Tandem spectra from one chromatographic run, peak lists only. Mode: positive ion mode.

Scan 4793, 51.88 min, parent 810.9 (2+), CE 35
666.0:14 680.1:53 722.7:14 736.6:100 737.5:9 787.9:15 788.7:10 1065.5:9 1164.5:20 1165.6:10

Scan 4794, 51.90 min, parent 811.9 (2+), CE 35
666.6:14 680.3:53 681.1:17 723.1:18 736.8:100 737.5:56 788.6:24 793.7:9 1165.6:20 1222.6:9

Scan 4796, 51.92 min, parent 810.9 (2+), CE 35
666.1:16 679.9:33 680.5:23 722.4:8 736.6:100 787.9:11 788.5:10 793.2:9 1164.6:18 1165.6:10

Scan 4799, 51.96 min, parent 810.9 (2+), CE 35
666.1:24 680.1:90 722.4:12 736.4:100 737.0:76 788.1:28 1065.5:12 1164.5:29 1165.6:16 1221.6:13

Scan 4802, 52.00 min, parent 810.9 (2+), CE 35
666.1:14 679.8:32 680.5:27 722.7:15 736.6:100 737.4:11 787.9:12 788.6:10 1164.5:19 1165.6:10

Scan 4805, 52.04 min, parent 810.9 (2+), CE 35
666.1:14 679.9:31 680.5:24 722.7:14 736.6:100 788.2:20 1065.5:7 1164.6:19 1165.6:10 1221.6:8

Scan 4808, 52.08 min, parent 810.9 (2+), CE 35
666.0:8 680.0:33 680.6:22 722.5:8 736.7:100 788.2:17 793.6:8 1164.6:18 1165.6:9 1221.6:7

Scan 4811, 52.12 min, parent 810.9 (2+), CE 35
666.1:15 679.9:31 680.5:22 722.6:14 736.6:100 788.1:18 793.2:8 1065.5:8 1164.5:17 1165.6:9

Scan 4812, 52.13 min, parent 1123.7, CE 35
863.5:3 898.6:2 994.6:7 1037.7:4 1065.6:100 1066.7:3 1095.6:3 1105.7:25

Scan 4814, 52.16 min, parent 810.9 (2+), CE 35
666.1:14 679.9:33 680.5:23 722.4:9 736.6:100 787.9:11 788.5:9 1065.5:7 1164.5:17 1165.5:9

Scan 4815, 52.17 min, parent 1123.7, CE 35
863.5:3 994.6:8 1037.7:4 1065.6:100 1066.6:3 1095.6:3 1105.7:25

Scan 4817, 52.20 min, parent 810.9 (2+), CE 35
666.1:13 679.9:31 680.5:21 722.6:13 736.6:100 787.9:12 793.6:8 1164.5:17 1165.6:9 1221.6:7

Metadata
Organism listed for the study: Eucommia ulmoides
Instrument: LTQ-FT (Thermo Fisher Scientific)
This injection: tissue: leaf; organism: Eucommia ulmoides; isolate: KDRI2022_SE33_EU0001
Study: Eucommia ulmoides leaf metabolite analysis
Repository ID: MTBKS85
